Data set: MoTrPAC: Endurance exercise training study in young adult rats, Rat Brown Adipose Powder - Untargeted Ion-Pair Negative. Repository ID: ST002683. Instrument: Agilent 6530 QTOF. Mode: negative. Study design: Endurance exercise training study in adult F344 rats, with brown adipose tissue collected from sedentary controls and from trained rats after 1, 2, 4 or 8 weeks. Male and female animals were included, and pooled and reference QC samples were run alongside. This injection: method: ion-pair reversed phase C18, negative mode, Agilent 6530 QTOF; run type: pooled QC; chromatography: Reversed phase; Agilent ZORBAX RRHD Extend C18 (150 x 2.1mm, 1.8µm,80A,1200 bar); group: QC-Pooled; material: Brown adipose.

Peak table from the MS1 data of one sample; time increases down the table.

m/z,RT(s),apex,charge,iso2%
1066.003,865,2.9e3,-,-
1036.001,865,2.7e3,-,-
1018.273,865,2.6e3,1,-
1160.991,865,2.6e3,-,-
1069.004,865,2.5e3,-,-
976.001,865,2.2e3,-,-
941.994,865,2.1e3,-,-
397.123,865,2.0e3,-,-
358.191,866,6.1e3,-,-
503.296,866,5.7e3,-,-
563.338,866,4.7e3,-,-
723.014,866,3.4e3,-,-
566.291,866,3.3e3,-,-
1178.008,866,3.2e3,-,-
1120.009,866,3.1e3,-,-
1098.008,866,3.1e3,-,-
1174.009,866,3.1e3,-,-
1064.001,866,3.0e3,-,-
1172.016,866,2.9e3,-,-
1058.005,866,2.9e3,-,-
1029.995,866,2.9e3,-,-
989.996,866,2.9e3,-,-
1078.004,866,2.8e3,-,-
1188.014,866,2.8e3,-,-
1009.997,866,2.6e3,-,-
993.992,866,2.5e3,-,-
1022.007,866,2.5e3,-,-
554.064,866,2.1e3,-,-
978.980,866,2.0e3,-,-
948.237,867,6.6e3,1,-
1061.909,867,6.4e3,-,-
520.267,867,5.5e3,-,-
309.141,867,5.0e3,1,-
1127.112,867,4.3e3,1,37
379.140,867,3.5e3,-,-
1192.015,867,3.3e3,-,-
1132.015,867,3.2e3,-,-
1156.006,867,3.1e3,-,-
1180.011,867,3.0e3,-,-
1048.003,867,2.9e3,-,-
1039.998,867,2.8e3,-,-
1043.996,867,2.7e3,-,-
987.994,867,2.6e3,-,-
1001.994,867,2.6e3,-,-
981.989,867,2.6e3,-,-
1062.001,868,3.6e3,-,-
1137.015,868,2.0e3,-,-
891.964,869,9.4e3,1,-
787.218,869,7.7e3,1,-
595.290,869,6.6e3,1,-
976.942,869,6.4e3,-,-
503.361,869,6.2e3,-,-
617.271,869,6.2e3,1,21
872.193,869,6.1e3,1,-
702.245,869,5.7e3,-,-
957.166,869,5.2e3,1,-
1146.885,869,5.2e3,1,-
1042.140,869,4.7e3,1,-
1162.008,869,3.4e3,-,-
1198.010,869,2.9e3,-,-
1116.005,869,2.9e3,-,-
1054.005,869,2.8e3,-,-
985.998,869,2.3e3,-,-
961.991,869,2.2e3,-,-
472.320,870,3.6e3,-,-
1146.005,870,3.0e3,-,-
977.985,870,2.9e3,-,-
1086.004,870,2.6e3,-,-
794.921,871,4.0e3,-,-
1082.005,871,2.9e3,-,-
1174.993,871,2.6e3,-,-
1093.999,871,2.4e3,-,-
1021.998,871,2.2e3,-,-
402.217,872,7.9e3,-,-
389.294,872,6.0e3,-,-
973.996,872,2.5e3,-,-
1005.997,872,2.3e3,-,-
388.230,873,6.3e3,-,-
1044.292,873,6.0e3,1,-
489.350,873,3.9e3,1,-
291.186,873,2.7e3,-,-
295.217,873,2.3e3,-,-
919.992,873,2.1e3,-,-
564.294,874,5.3e3,-,-
1172.000,874,2.6e3,-,-
1190.015,874,2.5e3,-,-
1087.994,874,2.5e3,-,-
498.323,874,2.1e3,-,-
501.299,874,2.1e3,-,-
1132.003,874,2.1e3,-,-
611.360,875,4.1e3,1,-
283.229,875,4.0e3,-,-
581.311,875,3.5e3,-,-
1184.002,875,2.5e3,-,-
1144.001,875,2.4e3,-,-
419.167,875,2.4e3,-,-
685.250,875,2.3e3,-,-
1192.003,875,2.2e3,-,-
990.964,876,6.0e3,-,-
768.209,876,5.9e3,-,-
974.256,876,4.7e3,1,21
853.183,876,4.5e3,-,-
1160.914,876,3.3e3,-,-
907.992,876,2.4e3,-,-
283.252,876,2.2e3,-,-
938.156,876,2.1e3,-,-
905.982,877,7.8e3,-,-
529.315,877,5.6e3,1,-
384.208,877,2.2e3,-,-
1022.348,877,2.1e3,-,-
991.981,877,2.1e3,-,-
1130.014,877,2.0e3,-,-
505.329,878,7.2e3,1,-
518.253,878,7.0e3,-,-
227.195,878,6.6e3,-,-
279.155,878,5.4e3,-,-
983.967,878,5.3e3,-,-
1075.940,878,4.1e3,-,-
688.203,878,3.8e3,-,-
527.309,878,2.7e3,-,-
937.377,878,2.5e3,-,-
570.311,878,2.4e3,-,-
773.179,878,2.4e3,-,-
852.403,878,2.2e3,-,-
565.313,878,2.2e3,-,-
745.445,879,8.5e3,1,-
393.160,879,7.3e3,1,-
1070.184,879,5.9e3,1,27
731.286,879,5.1e3,-,-
767.426,879,4.6e3,-,-
844.921,879,4.5e3,-,-
374.155,879,3.2e3,-,-
754.499,879,3.1e3,1,-
557.412,880,6.9e3,-,-
323.160,880,5.3e3,-,-
1075.955,880,3.9e3,-,-
280.150,880,3.5e3,-,-
808.571,881,1.0e4,1,29
821.010,881,9.6e3,1,17
494.279,881,4.1e3,1,-
1155.159,881,4.0e3,1,-
906.989,881,2.9e3,-,-
611.300,881,2.5e3,-,-
1149.407,881,2.4e3,1,-
283.257,881,2.3e3,-,-
985.210,882,7.7e3,1,22
1000.280,882,6.6e3,-,-
824.533,882,6.0e3,1,-
685.414,882,4.3e3,1,-
595.275,882,4.2e3,-,-
470.250,882,4.0e3,-,-
494.313,882,3.9e3,-,-
732.287,882,2.8e3,-,-
445.189,882,2.4e3,-,-
1065.437,882,2.3e3,1,-
603.294,883,4.9e3,-,-
901.238,883,4.3e3,1,-
979.460,883,3.1e3,1,38
752.476,883,2.6e3,-,-
637.346,884,2.2e3,-,-
474.343,886,4.5e3,-,-
1038.018,886,2.1e3,-,-
486.877,887,4.7e3,-,-
894.946,887,4.4e3,-,-
494.331,887,3.5e3,-,-
996.740,887,2.7e3,-,-
561.357,887,2.5e3,-,-
680.266,888,1.0e4,1,-
404.248,888,6.9e3,1,-
653.245,888,6.3e3,-,-
765.244,888,6.0e3,-,-
489.366,888,4.1e3,-,-
253.217,888,4.0e3,-,-
570.325,888,3.1e3,1,-
1046.347,888,2.5e3,-,-
132.924,889,3.0e3,-,-
557.427,890,6.0e3,-,-
629.245,890,3.6e3,-,-
662.331,890,3.2e3,-,-
908.234,890,2.6e3,-,-
785.497,890,2.4e3,-,-
531.273,891,9.5e3,1,-
758.406,891,3.8e3,-,-
852.584,891,2.6e3,-,-
637.360,891,2.2e3,-,-
620.219,891,2.2e3,-,-
388.179,891,2.0e3,-,-
552.332,892,1.0e4,1,13
651.376,892,9.4e3,1,-
673.358,892,7.4e3,-,-
407.188,892,6.4e3,1,-
605.246,892,4.9e3,-,-
556.193,892,4.3e3,-,-
734.410,892,4.1e3,-,-
818.501,892,4.1e3,1,-
979.493,892,3.4e3,1,-
414.265,892,3.4e3,-,-
641.171,892,3.2e3,-,-
726.148,892,2.4e3,-,-
776.451,892,2.4e3,-,-
557.310,892,2.4e3,-,-
295.227,892,2.4e3,-,-
976.307,893,9.1e3,1,23
592.252,893,8.0e3,-,-
378.157,893,5.9e3,-,-
225.186,893,5.3e3,-,-
823.257,893,4.8e3,-,-
528.277,893,3.7e3,-,-
833.467,893,3.4e3,1,-
645.310,893,3.0e3,1,-
677.232,893,2.9e3,-,-
335.190,893,2.7e3,-,-
1001.475,893,2.4e3,1,-
529.283,893,2.1e3,-,-
998.288,893,2.0e3,1,-
665.094,894,1.1e4,1,14
390.265,894,1.1e4,-,-
453.261,894,1.0e4,1,-
566.330,894,9.7e3,1,20
531.347,894,8.6e3,1,-
429.262,894,8.2e3,-,-
750.073,894,7.4e3,1,-
666.299,894,6.9e3,-,-
844.516,894,6.8e3,1,-
366.266,894,5.6e3,-,-
929.495,894,2.9e3,-,-
297.244,894,2.7e3,-,-
659.344,894,2.7e3,-,-
929.293,894,2.1e3,-,-
829.525,894,2.0e3,-,-
835.049,895,6.7e3,1,-
758.334,895,5.0e3,1,-
751.276,895,5.0e3,-,-
920.027,895,4.9e3,1,-
843.312,895,4.6e3,1,-
1005.008,895,4.3e3,-,-
588.313,895,4.3e3,-,-
1013.266,895,3.1e3,1,-
503.333,895,3.1e3,-,-
1098.245,895,2.4e3,-,-
1183.219,895,2.2e3,-,-
850.468,897,7.6e3,-,-
435.210,897,5.4e3,-,-
694.234,897,5.2e3,1,-
799.275,897,3.6e3,-,-
674.362,897,3.6e3,-,-
928.290,897,3.5e3,-,-
893.520,897,3.4e3,-,-
303.233,897,2.7e3,-,-
944.943,897,2.5e3,-,-
864.187,897,2.3e3,-,-
573.322,897,2.3e3,-,-
826.469,898,9.2e3,1,-
436.253,898,8.3e3,1,-
714.298,898,6.6e3,-,-
848.451,898,5.1e3,1,-
1038.471,898,4.1e3,-,-
485.325,898,3.3e3,-,-
972.372,898,3.2e3,-,-
812.513,898,2.7e3,-,-
933.429,898,2.5e3,-,-
582.281,899,7.7e3,-,-
1128.588,899,7.0e3,1,-
755.210,899,6.8e3,1,-
1002.321,899,6.7e3,1,-
953.494,899,6.2e3,1,29
1001.563,899,5.5e3,-,-
840.188,899,4.5e3,1,-
482.349,899,3.5e3,-,-
986.607,899,2.9e3,-,-
1115.186,899,2.8e3,-,-
483.353,899,2.3e3,-,-
925.164,899,2.3e3,-,-
1172.652,899,2.3e3,-,-
740.257,899,2.3e3,-,-
1092.648,899,2.2e3,-,-
1010.142,899,2.2e3,-,-
687.324,900,7.8e3,1,-
945.231,900,7.3e3,1,-
684.348,900,6.4e3,-,-
1030.208,900,4.4e3,-,-
1114.624,900,4.4e3,-,-
446.287,900,3.6e3,-,-
854.501,900,3.2e3,1,-
383.291,900,2.1e3,-,-
655.420,901,1.0e4,1,12
1052.336,901,8.1e3,1,24
557.362,901,7.9e3,1,-
656.267,901,7.7e3,1,-
543.307,901,5.7e3,-,-
948.372,901,5.5e3,1,-
1104.588,901,4.8e3,1,-
741.245,901,3.9e3,-,-
540.333,901,3.6e3,1,-
1189.566,901,2.5e3,1,-
826.225,901,2.3e3,-,-
844.517,902,7.5e3,-,-
731.212,902,4.1e3,-,-
1165.567,902,3.3e3,-,-
1090.623,902,3.1e3,-,-
620.356,902,2.9e3,-,-
1121.676,902,2.8e3,-,-
816.188,902,2.8e3,-,-
352.245,902,2.2e3,-,-
660.349,903,9.0e3,1,-
412.253,903,7.2e3,-,-
1080.588,903,5.4e3,1,-
646.234,903,5.3e3,1,-
1097.677,903,4.8e3,1,-
748.302,903,2.4e3,-,-
546.287,903,2.4e3,-,-
1074.318,903,2.1e3,-,-
881.571,904,6.8e3,1,-
1006.209,904,6.8e3,1,-
271.228,904,4.2e3,-,-
349.205,904,4.0e3,-,-
830.502,904,4.0e3,1,-
943.510,904,4.0e3,-,-
1176.163,904,3.5e3,1,-
444.240,904,2.7e3,-,-
915.479,904,2.0e3,1,-
496.267,905,7.2e3,-,-
858.533,905,6.6e3,1,28
251.202,905,5.6e3,-,-
532.192,905,5.4e3,-,-
1091.186,905,5.4e3,1,-
617.170,905,4.0e3,-,-
702.148,905,3.1e3,-,-
424.178,906,1.0e4,1,-
1050.319,906,5.9e3,1,-
594.133,906,4.7e3,1,-
568.253,906,4.3e3,-,-
433.237,906,4.0e3,-,-
496.231,906,3.0e3,-,-
671.352,906,2.6e3,-,-
614.332,906,2.2e3,-,-
682.284,907,1.0e4,1,-
405.261,907,6.5e3,-,-
611.272,907,5.8e3,-,-
767.259,907,5.1e3,1,-
852.238,907,4.0e3,-,-
342.266,907,3.6e3,-,-
472.304,907,3.3e3,-,-
781.225,907,2.6e3,-,-
696.250,907,2.5e3,-,-
937.214,907,2.3e3,-,-
653.231,907,2.2e3,-,-
568.312,907,2.2e3,-,-
307.195,908,7.1e3,-,-
628.362,908,5.9e3,1,-
647.321,908,5.5e3,-,-
1076.654,908,3.2e3,1,-
469.292,908,3.1e3,-,-
716.314,908,2.1e3,-,-
897.231,909,9.4e3,1,-
982.208,909,6.5e3,-,-
1067.186,909,4.5e3,1,-
680.363,909,3.9e3,1,-
1052.651,909,3.8e3,-,-
1152.163,909,3.5e3,1,-
569.321,909,3.3e3,-,-
834.532,909,3.1e3,1,-
636.352,909,3.1e3,1,-
537.257,909,2.7e3,-,-
820.515,909,2.3e3,-,-
566.345,909,2.1e3,-,-
573.422,910,7.1e3,1,-
607.261,910,7.0e3,1,-
406.264,910,2.9e3,-,-
457.400,910,2.5e3,-,-
714.220,910,2.1e3,-,-
480.275,910,2.1e3,-,-
381.232,911,9.2e3,-,-
389.309,911,9.0e3,-,-
643.186,911,7.2e3,-,-
558.208,911,7.0e3,1,-
741.809,911,4.6e3,-,-
728.162,911,4.6e3,-,-
679.111,911,4.3e3,-,-
764.088,911,3.7e3,1,-
656.366,911,3.6e3,1,-
813.140,911,3.3e3,-,-
629.243,911,2.7e3,1,-
898.119,911,2.6e3,-,-
316.921,911,2.6e3,-,-
593.366,911,2.6e3,-,-
570.328,911,2.3e3,1,-
594.268,912,9.0e3,1,-
297.244,912,4.9e3,-,-
826.787,912,4.3e3,-,-
640.346,912,4.2e3,1,-
679.250,912,4.1e3,-,-
657.277,912,3.3e3,-,-
764.225,912,3.2e3,-,-
849.202,912,2.6e3,-,-
996.742,912,2.4e3,-,-
849.066,912,2.4e3,-,-
1081.719,912,2.1e3,-,-
459.297,912,6.8e3,-,-
367.232,912,3.6e3,-,-
